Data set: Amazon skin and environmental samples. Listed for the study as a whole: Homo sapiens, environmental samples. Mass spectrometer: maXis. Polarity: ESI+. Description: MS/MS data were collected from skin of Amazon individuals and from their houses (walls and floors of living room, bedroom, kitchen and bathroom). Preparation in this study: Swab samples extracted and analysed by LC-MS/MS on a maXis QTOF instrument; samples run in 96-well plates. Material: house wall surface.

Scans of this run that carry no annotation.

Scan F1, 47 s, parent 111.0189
m/z | 99.0105 | 100.0087 | 87.0030 | 97.0251 | 88.0020 | 107.9770
int | 100 | 62 | 57 | 29 | 24 | 6

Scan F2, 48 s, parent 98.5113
m/z | 98.5093 | 96.0290 | 90.5283
int | 100 | 81 | 80

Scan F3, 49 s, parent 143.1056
m/z | 143.1069 | 97.0983 | 125.0955 | 129.0770 | 101.0233 | 126.1015 | 82.9460 | 94.0308 | 114.1256 | 97.0663 | 84.9625 | 107.0844 | 115.9766 | 124.0227 | 97.9694 | 113.9664 | 125.9824 | 86.0638 | 125.0433
int | 100 | 49 | 40 | 29 | 27 | 25 | 24 | 23 | 23 | 22 | 21 | 21 | 21 | 21 | 20 | 20 | 19 | 18 | 13

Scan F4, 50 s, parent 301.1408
m/z | 301.1381 | 171.0377 | 222.1238 | 272.0489 | 257.2281 | 183.0968 | 137.0583 | 243.0934 | 299.1828 | 193.0890 | 276.7054 | 299.2490 | 165.1634 | 191.0116 | 202.1097 | 285.0920 | 247.1351 | 267.1589 | 97.1054 | 165.0868 | 228.1194 | 137.1315
int | 100 | 21 | 21 | 19 | 19 | 18 | 18 | 18 | 18 | 17 | 17 | 17 | 17 | 17 | 17 | 17 | 16 | 16 | 16 | 16 | 15 | 15

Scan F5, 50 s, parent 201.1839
m/z | 201.1838 | 89.0583 | 187.1162 | 180.0669 | 169.0130 | 136.0371 | 163.1468 | 125.0966 | 182.0867 | 157.0935 | 183.1750 | 166.0845 | 167.1012 | 171.0455 | 171.0689 | 95.0844 | 143.9949 | 123.0857 | 149.0605 | 185.0497 | 184.9632 | 156.1405
int | 100 | 47 | 28 | 26 | 24 | 23 | 23 | 22 | 22 | 22 | 22 | 21 | 21 | 20 | 19 | 18 | 18 | 17 | 17 | 17 | 17 | 16

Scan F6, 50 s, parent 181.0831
m/z | 181.0818 | 97.9674 | 141.9582 | 107.0432 | 159.9710 | 139.9724 | 159.0155 | 105.0328 | 179.1689 | 177.9801 | 85.0285 | 121.0232 | 169.0777 | 95.0476 | 121.0954 | 95.0889 | 135.0863 | 155.0692 | 113.9621 | 123.0768 | 139.0683 | 135.0488
int | 100 | 35 | 30 | 27 | 26 | 25 | 25 | 25 | 25 | 24 | 24 | 24 | 24 | 23 | 23 | 23 | 22 | 22 | 21 | 21 | 21 | 20

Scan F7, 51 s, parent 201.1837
m/z | 201.1827 | 113.0618 | 171.0844 | 171.9931 | 89.0575 | 187.0889 | 108.0906 | 167.1114 | 97.9634 | 103.0744 | 158.9552 | 176.0503 | 165.0867 | 183.1020 | 183.1367 | 184.1096 | 93.0731 | 141.0895 | 181.1649 | 179.0970 | 148.0161 | 148.9197
int | 100 | 44 | 37 | 32 | 31 | 30 | 28 | 28 | 25 | 25 | 25 | 25 | 25 | 24 | 24 | 23 | 23 | 22 | 22 | 21 | 21 | 20

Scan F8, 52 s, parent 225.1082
m/z | 165.1235 | 93.0693 | 175.0441 | 123.1131 | 161.1308 | 147.0791 | 150.0962 | 181.0438 | 182.9461 | 119.0844 | 189.1264 | 201.0220 | 151.1124 | 114.0936 | 139.1081 | 171.1156 | 189.0766 | 183.0967 | 221.0612 | 101.0572 | 202.0191 | 207.0946
int | 100 | 90 | 73 | 63 | 61 | 61 | 58 | 57 | 54 | 52 | 52 | 52 | 50 | 50 | 50 | 50 | 50 | 49 | 48 | 47 | 46 | 45

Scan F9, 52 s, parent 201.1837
m/z | 201.1818 | 89.0591 | 165.0974 | 180.0587 | 183.1392 | 169.0853 | 155.1062 | 162.0052 | 103.0798 | 139.1115 | 97.0623 | 139.0424 | 190.0729 | 83.0890 | 170.1027 | 177.0912 | 83.0455 | 113.0597 | 99.0427 | 183.0671 | 141.0892 | 93.0664
int | 100 | 29 | 17 | 16 | 16 | 15 | 15 | 14 | 14 | 14 | 14 | 13 | 13 | 12 | 12 | 12 | 12 | 12 | 12 | 12 | 11 | 11

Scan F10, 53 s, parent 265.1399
m/z | 265.1379 | 149.0895 | 235.9932 | 178.0820 | 247.2240 | 125.0587 | 149.0604 | 183.0240 | 221.1478 | 241.0841 | 125.0987 | 187.0236 | 247.1451 | 119.0822 | 206.0916 | 206.1300 | 249.1451 | 139.1128 | 178.1192 | 161.0980 | 188.0855 | 247.0724
int | 100 | 35 | 31 | 28 | 27 | 25 | 25 | 23 | 22 | 21 | 21 | 20 | 19 | 19 | 18 | 18 | 18 | 17 | 17 | 17 | 17 | 17

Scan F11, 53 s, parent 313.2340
m/z | 313.2341 | 233.0976 | 196.0673 | 311.2517 | 189.1175 | 163.1129 | 291.1358 | 140.0382 | 85.1000 | 151.0403 | 244.0753 | 220.1192 | 277.1220 | 297.2428 | 309.1403 | 181.0873 | 197.0345 | 282.0919 | 147.0791 | 255.1023 | 97.1014 | 195.0914
int | 100 | 13 | 13 | 13 | 12 | 12 | 12 | 11 | 11 | 11 | 11 | 10 | 10 | 10 | 10 | 10 | 10 | 10 | 9 | 9 | 9 | 9

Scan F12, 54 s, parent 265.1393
m/z | 265.1414 | 249.1467 | 210.0521 | 207.0813 | 263.1060 | 102.0651 | 183.1264 | 99.0780 | 192.0352 | 222.1060 | 246.0768 | 193.0808 | 224.1433 | 208.9586 | 209.1180 | 158.1118 | 224.0540 | 229.1445 | 243.0547 | 157.1035 | 167.1003 | 249.0830
int | 100 | 52 | 39 | 35 | 34 | 33 | 33 | 32 | 31 | 30 | 29 | 29 | 29 | 28 | 27 | 27 | 26 | 26 | 26 | 26 | 26 | 26

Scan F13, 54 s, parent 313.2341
m/z | 313.2338 | 293.0488 | 114.0937 | 235.1665 | 295.1900 | 289.0466 | 113.0957 | 184.0261 | 242.1103 | 129.0973 | 293.2190 | 207.0461 | 253.9385 | 190.1718 | 291.1189 | 219.1324 | 125.1300 | 183.0968 | 205.1652 | 199.1389 | 211.0676 | 77.0382
int | 100 | 20 | 18 | 17 | 16 | 15 | 15 | 14 | 14 | 14 | 13 | 13 | 12 | 12 | 12 | 12 | 11 | 11 | 11 | 11 | 11 | 11

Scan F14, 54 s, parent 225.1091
m/z | 225.1090 | 207.0976 | 167.0660 | 143.0601 | 133.1036 | 190.1581 | 207.1382 | 152.0513 | 109.1001 | 127.1137 | 191.0859 | 97.0624 | 118.0411 | 180.1336 | 125.0699 | 123.1144 | 99.0424 | 138.0363 | 183.1318 | 100.0465 | 137.0943 | 189.0931
int | 100 | 50 | 47 | 40 | 38 | 37 | 36 | 34 | 33 | 33 | 33 | 33 | 32 | 32 | 31 | 31 | 30 | 30 | 30 | 29 | 28 | 28

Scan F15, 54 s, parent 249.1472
m/z | 249.1485 | 136.0723 | 132.9431 | 176.0716 | 234.0763 | 133.1036 | 165.1251 | 115.1196 | 165.0076 | 149.0970 | 195.0722 | 196.0285 | 169.0906 | 189.0546 | 233.1191 | 217.0859 | 233.1555 | 223.1977 | 233.0797 | 230.1176 | 156.9988 | 222.0201
int | 100 | 68 | 28 | 26 | 26 | 24 | 23 | 23 | 23 | 22 | 22 | 22 | 20 | 19 | 19 | 19 | 18 | 18 | 18 | 17 | 16 | 15

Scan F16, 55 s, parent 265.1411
m/z | 265.1404 | 249.1468 | 171.0846 | 139.0754 | 196.0091 | 135.0766 | 136.0836 | 179.1211 | 165.0945 | 243.7465 | 193.0201 | 247.1228 | 249.1145 | 132.0918 | 182.1217 | 191.1078 | 231.1745 | 137.0222 | 185.1039 | 233.1283 | 247.2259 | 225.0551
int | 100 | 23 | 17 | 15 | 15 | 15 | 15 | 15 | 14 | 14 | 14 | 14 | 14 | 13 | 13 | 13 | 13 | 13 | 13 | 13 | 12 | 12

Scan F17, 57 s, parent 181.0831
m/z | 181.0858 | 141.9566 | 123.0791 | 156.1372 | 155.0667 | 161.0881 | 159.9672 | 147.0455 | 165.0930 | 95.0887 | 106.0418 | 97.9635 | 168.0993 | 167.0468 | 97.0996 | 99.0441 | 133.0371 | 113.0915 | 131.9729 | 165.9872 | 123.0414 | 169.1061
int | 100 | 56 | 36 | 36 | 36 | 29 | 29 | 27 | 27 | 26 | 25 | 25 | 24 | 24 | 23 | 23 | 23 | 23 | 23 | 23 | 23 | 23

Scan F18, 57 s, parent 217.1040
m/z | 217.1038 | 171.1053 | 201.1837 | 158.0768 | 127.0768 | 100.0266 | 107.0823 | 123.0460 | 126.0948 | 112.0768 | 125.0544 | 145.0489 | 173.0796 | 189.0385 | 109.1018 | 125.9899 | 198.1453 | 141.0896 | 183.1011 | 185.0741 | 194.9556 | 111.1149
int | 100 | 33 | 29 | 27 | 26 | 24 | 23 | 22 | 22 | 22 | 21 | 21 | 21 | 21 | 20 | 20 | 20 | 20 | 20 | 20 | 20 | 18

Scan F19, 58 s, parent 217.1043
m/z | 217.1046 | 209.1139 | 159.1034 | 140.0572 | 187.0266 | 146.0515 | 143.1041 | 183.1373 | 139.0919 | 113.0640 | 199.1277 | 155.0701 | 98.9756 | 183.0999 | 199.0211 | 113.9600 | 174.1223 | 160.0527 | 141.0849 | 164.9873 | 185.9271 | 86.0583
int | 100 | 19 | 18 | 18 | 18 | 17 | 17 | 17 | 16 | 15 | 15 | 15 | 15 | 15 | 15 | 14 | 14 | 13 | 13 | 13 | 13 | 12

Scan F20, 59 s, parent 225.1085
m/z | 225.1079 | 209.1553 | 207.1393 | 181.1224 | 97.0657 | 97.1016 | 119.0847 | 121.1012 | 197.0265 | 189.1398 | 147.0625 | 165.0921 | 180.1295 | 188.0723 | 143.0519 | 105.0697 | 195.1001 | 163.1488 | 184.0722 | 149.0939 | 175.1154 | 181.0514
int | 100 | 34 | 29 | 21 | 17 | 15 | 15 | 15 | 15 | 15 | 14 | 14 | 14 | 14 | 14 | 13 | 13 | 13 | 13 | 12 | 12 | 12

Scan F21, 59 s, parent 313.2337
m/z | 313.2328 | 91.0532 | 168.0531 | 196.1067 | 171.1003 | 240.1286 | 211.0765 | 183.0621 | 279.1418 | 290.1194 | 163.0421 | 295.1562 | 237.1098 | 183.1001 | 85.0635 | 195.1335 | 148.0091 | 197.0070 | 200.1335 | 215.1163 | 296.1099 | 285.1562
int | 100 | 45 | 17 | 15 | 15 | 15 | 14 | 14 | 14 | 13 | 13 | 13 | 12 | 12 | 12 | 12 | 12 | 12 | 11 | 11 | 11 | 11

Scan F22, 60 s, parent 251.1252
m/z | 233.1194 | 138.0645 | 209.1055 | 133.1037 | 169.0856 | 99.0429 | 217.0129 | 218.0914 | 227.0580 | 135.0767 | 149.1263 | 182.0440 | 192.0724 | 203.0692 | 208.0431 | 109.0666 | 234.0796 | 117.0884 | 119.0825 | 152.0760 | 153.0976 | 217.0730
int | 100 | 87 | 84 | 80 | 78 | 72 | 72 | 72 | 72 | 71 | 71 | 71 | 71 | 66 | 64 | 59 | 59 | 58 | 57 | 56 | 56 | 56

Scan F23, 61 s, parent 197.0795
m/z | 197.0795 | 157.0140 | 173.0014 | 105.0717 | 155.0397 | 158.0196 | 156.9617 | 121.0606 | 98.9550 | 128.9507 | 110.0655 | 110.0060 | 173.0302 | 181.0529 | 137.0223 | 172.9834 | 165.0768 | 175.1023 | 94.0618 | 127.0747 | 179.0653 | 179.1103
int | 100 | 66 | 49 | 45 | 44 | 44 | 43 | 38 | 37 | 35 | 33 | 31 | 30 | 30 | 29 | 29 | 28 | 28 | 27 | 27 | 27 | 27

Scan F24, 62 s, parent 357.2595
m/z | 357.2596 | 355.2808 | 190.8938 | 289.0267 | 315.1297 | 155.1092 | 181.1921 | 335.2108 | 228.1198 | 160.0453 | 203.0183 | 237.1068 | 246.1333 | 251.1239 | 257.1870 | 349.0739 | 251.0136 | 268.0602 | 325.1106 | 355.0312 | 242.2746 | 301.1321
int | 100 | 55 | 29 | 29 | 26 | 26 | 24 | 24 | 24 | 23 | 23 | 21 | 20 | 20 | 20 | 20 | 20 | 20 | 20 | 19 | 18 | 18

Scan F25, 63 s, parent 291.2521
m/z | 291.2523 | 189.1332 | 249.0738 | 151.0985 | 86.1026 | 229.0485 | 89.0596 | 251.1616 | 152.0588 | 179.0680 | 192.0817 | 233.1163 | 238.0290 | 250.1498 | 275.1733 | 273.1931 | 179.1212 | 225.0970 | 149.1384 | 173.0746 | 133.0820 | 195.0946
int | 100 | 88 | 83 | 72 | 64 | 61 | 60 | 59 | 58 | 56 | 56 | 56 | 56 | 55 | 52 | 51 | 50 | 50 | 49 | 49 | 46 | 46

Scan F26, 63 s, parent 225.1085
m/z | 225.1113 | 209.1527 | 207.1393 | 133.1037 | 186.0844 | 167.1059 | 139.0801 | 149.0630 | 184.9822 | 113.9622 | 181.1517 | 207.1006 | 95.0864 | 109.0624 | 137.1037 | 210.1070 | 121.1028 | 85.0671 | 139.1133 | 87.0423 | 144.9604 | 164.0259
int | 100 | 66 | 51 | 40 | 35 | 34 | 33 | 33 | 32 | 31 | 31 | 27 | 26 | 26 | 26 | 26 | 26 | 25 | 24 | 23 | 23 | 23

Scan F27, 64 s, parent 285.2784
m/z | 285.2812 | 235.0904 | 275.1138 | 251.1709 | 117.0711 | 223.1009 | 258.9369 | 113.9622 | 275.1501 | 283.1485 | 229.0784 | 243.9607 | 220.8812 | 245.0924 | 103.0718 | 228.8799 | 127.0688 | 163.1106 | 83.0837 | 193.0809 | 201.1866 | 108.0908
int | 100 | 25 | 20 | 19 | 18 | 18 | 17 | 17 | 17 | 16 | 16 | 16 | 15 | 15 | 15 | 15 | 15 | 15 | 14 | 14 | 14 | 14

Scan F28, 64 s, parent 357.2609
m/z | 357.2614 | 355.2822 | 183.1006 | 295.1492 | 111.1108 | 165.0715 | 292.0934 | 212.0798 | 185.0417 | 283.0716 | 227.1237 | 161.0806 | 314.1455 | 207.0348 | 175.0732 | 323.2489 | 175.1443 | 211.0042 | 341.1772 | 323.2132 | 247.0665 | 337.1497
int | 100 | 61 | 39 | 36 | 26 | 26 | 25 | 24 | 22 | 22 | 22 | 21 | 21 | 20 | 18 | 17 | 16 | 16 | 16 | 16 | 16 | 15

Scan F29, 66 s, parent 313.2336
m/z | 313.2334 | 211.1428 | 183.1040 | 311.1816 | 267.1331 | 190.0869 | 199.0969 | 192.0491 | 202.0901 | 264.0680 | 136.0094 | 227.1268 | 237.1893 | 205.0258 | 295.2222 | 113.0577 | 152.1126 | 159.0006 | 234.0586 | 251.0827 | 125.0989 | 241.1339
int | 100 | 12 | 11 | 11 | 11 | 9 | 9 | 8 | 8 | 8 | 8 | 8 | 8 | 8 | 8 | 7 | 7 | 7 | 7 | 7 | 7 | 7

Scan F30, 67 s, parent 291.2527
m/z | 99.1161 | 250.0882 | 185.0444 | 206.0805 | 169.1037 | 182.1190 | 273.1947 | 218.0831 | 255.9067 | 209.1197 | 165.0537 | 221.0260 | 151.0980 | 123.0439 | 251.1016 | 137.0199 | 255.0677 | 259.1226 | 187.0620 | 267.9851 | 131.0838 | 133.0853
int | 100 | 89 | 85 | 84 | 82 | 82 | 82 | 78 | 78 | 76 | 73 | 73 | 71 | 70 | 68 | 67 | 67 | 66 | 63 | 63 | 62 | 61
